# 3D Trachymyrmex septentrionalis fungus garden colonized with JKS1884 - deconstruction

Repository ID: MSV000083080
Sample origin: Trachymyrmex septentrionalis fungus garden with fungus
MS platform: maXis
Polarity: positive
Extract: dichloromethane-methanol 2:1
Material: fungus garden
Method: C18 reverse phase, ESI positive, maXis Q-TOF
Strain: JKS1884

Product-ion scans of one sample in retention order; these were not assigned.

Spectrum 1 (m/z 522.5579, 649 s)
# 30-100%
522.5596
# 5-30%
267.2697	323.3355	328.3565	370.3729
# 0-5%
104.0716	121.1056	130.1264	179.1030	207.1357	213.2368	228.2697	238.2576	239.2282	240.2516	251.1238	268.2718	268.3201	270.2784	282.3197	286.1767	286.3125	298.3002	300.3252	337.1566	354.3637	356.3817	370.4049	372.3797	423.1864	504.4587	506.5318	506.5679	507.5515	519.2054	520.5508

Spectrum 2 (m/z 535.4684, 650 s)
# 30-100%
535.4680
# 5-30%
282.2774	300.3244
# 0-5%
109.0348	117.0292	152.0644	172.9822	173.1038	177.1684	196.1362	200.1985	239.2368	257.2488	260.1554	269.3148	281.2884	282.3230	283.2832	283.3220	284.3047	299.3060	317.8007	318.7950	327.3398	354.8101	384.4257	426.7481	426.8046	440.4331	477.5328	518.5554	519.5776	520.5369

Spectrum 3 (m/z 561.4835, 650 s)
# 30-100%
561.4846
# 5-30%
559.5148
# 0-5%
119.0873	121.1038	209.0824	209.1182	219.1716	250.1766	256.2906	282.2796	284.3273	308.2963	312.3645	363.1527	394.3083	439.4539	530.5742	546.5570	558.5347	558.5897	559.3931	559.4310

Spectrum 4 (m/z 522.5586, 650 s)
# 30-100%
522.5598
# 5-30%
239.2372	267.2696	270.2817	282.3153	323.3264
# 0-5%
109.1038	116.1084	124.1275	183.1718	216.2192	229.0933	241.1891	280.1516	283.3188	285.3434	287.8510	298.1313	300.3282	308.3269	324.3120	326.3407	328.3566	336.3617	338.3791	352.3581	354.3753	356.3817	360.8124	370.3639	370.4002	479.9517	506.5709	519.2843	520.2607	520.5437

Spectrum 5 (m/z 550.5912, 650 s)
# 30-100%
550.5963
# 5-30%
272.2958	356.3866
# 0-5%
123.1174	130.1279	140.0693	148.1379	151.1471	182.9570	184.1631	189.0807	205.1576	215.1232	223.1324	246.2389	265.1115	267.2627	268.2741	282.3156	284.3315	296.3322	297.2902	298.3036	298.3508	300.3199	357.3939	494.0064	534.5892	548.3423

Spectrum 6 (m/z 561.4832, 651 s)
# 30-100%
561.4850
# 5-30%
559.5198
# 0-5%
135.1233	179.1790	192.0646	204.1400	205.1238	219.1684	220.1767	221.1796	226.9567	238.2160	252.2330	256.2964	282.2770	282.3109	284.3297	310.3075	327.3350	340.3816	503.3685	546.5546	558.4944	559.3868

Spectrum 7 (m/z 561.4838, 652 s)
# 30-100%
561.4834
# 5-30%
559.5187
# 0-5%
109.0997	158.9673	181.1296	206.1903	219.1756	220.1505	254.2858	256.2905	278.2875	280.2999	284.3188	296.3286	308.2840	310.3154	312.3248	338.3803	495.8292	497.2393	546.5658	558.5193	559.3705	559.6688

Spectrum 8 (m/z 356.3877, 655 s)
# 30-100%
354.4080
# 5-30%
300.3242	310.3467
# 0-5%
282.3117

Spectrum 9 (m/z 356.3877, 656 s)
# 30-100%
300.3241	354.4073
# 5-30%
282.3144	301.3273	310.3451
# 0-5%
268.2951	311.3454	354.3458	356.3902

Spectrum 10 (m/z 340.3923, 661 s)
# 30-100%
340.3921
# 5-30%
133.9770	224.2130	323.1144
# 0-5%
185.0055	206.0037

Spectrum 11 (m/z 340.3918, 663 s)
# 30-100%
340.3940
# 5-30%
128.1414	133.0881	212.2360	221.1746

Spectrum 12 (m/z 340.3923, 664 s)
# 30-100%
340.3940
# 5-30%
121.0994	125.0330	146.0558	188.0785	238.1318	293.1104

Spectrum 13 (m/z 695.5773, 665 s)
# 30-100%
695.5821
# 5-30%
575.5116	576.5060	597.4796	598.4736
# 0-5%
120.9648	124.1232	135.1206	164.1569	175.1448	185.0114	199.1514	239.2336	275.1109	310.3639	311.2899	340.2900	351.3802	356.3882	414.3311	434.3113	435.2508	439.2137	485.3237	577.5104	691.3833

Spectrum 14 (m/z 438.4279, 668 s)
# 30-100%
284.2988	284.3284	338.3767	340.3861	436.4851
# 5-30%
107.0869	119.0092	142.1229	172.1579	181.0586	182.1877	183.0506	205.0953	207.1311	254.2956	262.0837	278.2791	280.1964	285.3314	298.3093	304.1245	312.3305	336.3617	339.3324	340.3106	382.4064	394.4216	420.4454	420.4776	436.2560

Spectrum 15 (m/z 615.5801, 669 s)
# 30-100%
615.5778
# 5-30%
158.9592	194.0562	336.3248	338.3431	339.1111	353.3434	549.3580	577.4588
# 0-5%
205.1355

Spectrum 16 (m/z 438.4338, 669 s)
# 30-100%
111.1176	338.3768	436.4815
# 5-30%
100.0775	127.1331	163.0800	181.0862	212.2329	257.0776	270.2729	270.3222	282.3061	284.2894	284.3385	285.0341	296.3296	300.3266	301.1356	336.3487	339.3484	339.3804	340.3891	352.3860	354.3637	366.4112	396.3919	424.4388

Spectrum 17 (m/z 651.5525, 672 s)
# 30-100%
648.7316	651.5515
# 5-30%
191.1057	649.7428
# 0-5%
253.1169	263.2396	310.3156	328.3527	329.3809	331.1843	375.2931	401.0712	520.5378	612.9903	649.4789	649.6658

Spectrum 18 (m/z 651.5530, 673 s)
# 30-100%
648.7363	651.5508
# 5-30%
328.3580	649.7397
# 0-5%
115.0885	126.0900	156.1087	158.0690	162.0909	182.1308	191.1025	236.1871	282.0961	283.3153	302.3072	311.3032	312.2531	313.2711	322.3402	340.3926	383.4088	648.6675	649.4047

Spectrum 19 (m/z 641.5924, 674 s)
# 30-100%
641.5965
# 5-30%
159.0805	163.1536	311.2952	312.3029
# 0-5%
214.9939	219.2234	221.1176	310.3108	366.2974	391.2917	411.2040	448.3326	639.4216

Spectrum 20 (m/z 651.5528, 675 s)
# 30-100%
651.5526
# 5-30%
648.7332	649.7391
# 0-5%
115.0875	163.1656	175.1387	284.2936	286.3051	287.2858	328.3580	329.3515	367.2920	462.3476	483.3546	648.6536	649.4204	649.6625

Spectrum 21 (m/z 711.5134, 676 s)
# 30-100%
643.5273	644.5280
# 5-30%
339.2887	645.5248	645.5725
# 0-5%
199.1652	395.2098	433.3100	434.3107	708.5983	709.5434

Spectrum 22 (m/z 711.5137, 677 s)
# 30-100%
643.5279	644.5286
# 5-30%
339.2873	361.2756	433.3112	645.5361
# 0-5%
709.5084

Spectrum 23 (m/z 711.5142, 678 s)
# 30-100%
643.5281	644.5316
# 5-30%
431.2929	644.4594	645.5225	708.5939
# 0-5%
185.1621	236.1350	305.2426	361.2406	432.2896	433.2975	434.3049	439.2010	439.3490	460.2046	552.2879	607.4141	691.5999

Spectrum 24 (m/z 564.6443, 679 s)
# 30-100%
564.6414
# 5-30%
282.2783	310.3126
# 0-5%
97.0671	178.1057	213.0391	223.0993	224.0957	272.3037	281.2821	284.2975	284.3272	296.3356	299.3065	309.3253	311.3147	312.3235	312.3638	326.3505	327.3326	328.3314	338.3774	352.3864	361.1682	370.3163	384.3813	412.4619	426.4193	490.4763	504.5164	508.9633	546.5674	547.5757	548.5780	561.0304	562.4288

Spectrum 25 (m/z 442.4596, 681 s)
# 30-100%
338.3736	340.3910	356.3867
# 5-30%
160.1696	184.2108	209.0825	300.3127	339.3824	341.3987	357.3784	358.4134	423.4828	424.4544	439.5072	440.4960

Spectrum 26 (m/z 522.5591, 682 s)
# 30-100%
522.5584
# 5-30%
239.2363	328.3574	507.5233
# 0-5%
99.1221	199.1733	222.2274	240.2372	267.2202	267.2660	268.2632	270.2744	282.3093	296.3328	303.1698	310.3547	329.3552	338.3034	345.9796	352.3968	356.3802	369.1844	370.3956	450.4413	482.2893	504.5601	520.5442

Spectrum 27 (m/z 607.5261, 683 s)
# 30-100%
607.5284
# 0-5%
195.1003	208.1518	212.2494	269.1902	282.2740	282.3159	284.3322	285.3410	295.1364	296.3260	297.3300	299.1898	301.3302	324.3651	326.3564	328.3564	329.3636	339.3860	340.4021	352.3929	356.3883	439.3410	567.4457	590.6481	604.4542	604.6572	605.3186	605.3816

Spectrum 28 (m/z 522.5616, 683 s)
# 30-100%
522.5625
# 5-30%
239.2365	328.3592
# 0-5%
133.9799	141.1273	158.0712	191.0742	193.0733	194.1890	240.0921	251.2558	268.2961	270.3181	284.3405	296.3177	296.3404	308.2917	310.3221	323.3297	329.3626	352.3891	354.3712	356.3983	363.0535	370.3794	405.8230	481.2763	482.9868	506.5233	506.5646	507.5173	520.5409	520.5850

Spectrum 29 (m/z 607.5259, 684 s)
# 30-100%
607.5240
# 0-5%
95.0855	115.9675	207.1355	270.3133	282.2746	283.3271	284.3236	296.3265	310.3117	310.3451	311.3202	324.3598	328.3529	329.3580	353.4103	356.3787	439.3442	546.4877	590.6573	591.5930	604.4261	604.6543	604.7017	605.4357	605.6747

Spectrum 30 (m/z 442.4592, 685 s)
# 30-100%
338.3784	340.3893	341.3965	356.3874
# 5-30%
97.0982	123.1196	128.1105	207.1330	285.3250	310.3425	336.3736	339.3643	357.3918	368.4157	378.4106	394.4368	395.4594	422.4271	424.4570	425.4492	439.4723	439.5132	440.4710	442.4651
# 0-5%
268.2948	324.3641

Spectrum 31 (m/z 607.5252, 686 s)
# 30-100%
607.5270
# 0-5%
137.1373	179.0722	213.1218	267.2635	282.2842	283.2791	296.3257	297.3325	299.3014	299.3245	300.3266	309.3393	310.3108	311.3025	312.3616	323.2552	324.3264	327.3378	328.3549	338.3691	341.3993	352.3855	353.3878	356.3791	439.3410	542.2672	561.4697	590.6232	590.6649	605.5099	605.6431	605.6670

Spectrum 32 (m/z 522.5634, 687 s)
# 30-100%
522.5623
# 5-30%
239.2334	267.2682	270.3144	328.3616	356.3839
# 0-5%
179.1453	183.1695	201.2421	223.2167	240.2410	252.0708	256.2962	268.2744	269.1125	270.2784	282.3235	284.3260	296.3085	323.3313	354.3780	357.1206	381.3424	464.3960	481.2527	506.5726	520.5444

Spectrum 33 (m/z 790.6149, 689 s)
# 30-100%
722.6240	723.6306
# 5-30%
420.2620	421.2719	724.6371
# 0-5%
787.5948

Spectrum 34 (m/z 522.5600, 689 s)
# 30-100%
522.5589
# 5-30%
239.2387	267.2728	328.3574	356.3985	520.5732
# 0-5%
99.0548	100.0815	111.9691	113.0989	121.0990	123.1184	156.1732	168.1341	222.2213	237.1000	256.3036	268.2820	270.3195	280.2953	281.1121	296.3239	298.3587	310.3481	338.3753	414.8011	478.9778	506.5760	507.5651

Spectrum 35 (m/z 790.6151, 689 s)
# 30-100%
722.6287	723.6292
# 5-30%
420.2682	724.6371
# 0-5%
146.0184	421.2714

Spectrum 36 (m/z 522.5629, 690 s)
# 30-100%
522.5588
# 5-30%
239.2331	268.2993	328.3579
# 0-5%
185.0030	186.9790	197.0059	249.2590	256.3060	257.3036	267.2195	267.2696	270.2902	284.3380	299.3288	305.3289	328.3155	329.3643	346.9739	354.3844	356.3918	370.3608	440.3988	445.3203

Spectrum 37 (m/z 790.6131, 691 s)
# 30-100%
420.2696	722.6280	723.6301
# 5-30%
724.6360
# 0-5%
421.2789	722.5428

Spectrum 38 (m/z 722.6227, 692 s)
# 30-100%
722.6213
# 5-30%
236.1498	460.3620	461.3679	498.3726	685.4340
# 0-5%
135.1140	200.1030	314.2993	381.2737	481.3749	495.2370	499.3706	601.5203	621.6440	635.3333	663.4669	718.8038	720.6031

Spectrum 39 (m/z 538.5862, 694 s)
# 30-100%
300.3249
# 5-30%
256.2583	282.2742	282.3123	301.3273	536.6046	538.5935
# 0-5%
254.2481	281.2981	283.2858	284.3018	296.3188	339.3891	354.3615	499.2731	520.5812	536.5220

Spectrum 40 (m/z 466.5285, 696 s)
# 30-100%
466.5323
# 5-30%
207.1015	230.2563	326.3752	364.3985	380.3971	392.4213	464.5155
# 0-5%
182.1566	198.9582	225.0413	254.2929	327.3831	352.1624	367.3997	368.3918	380.4275
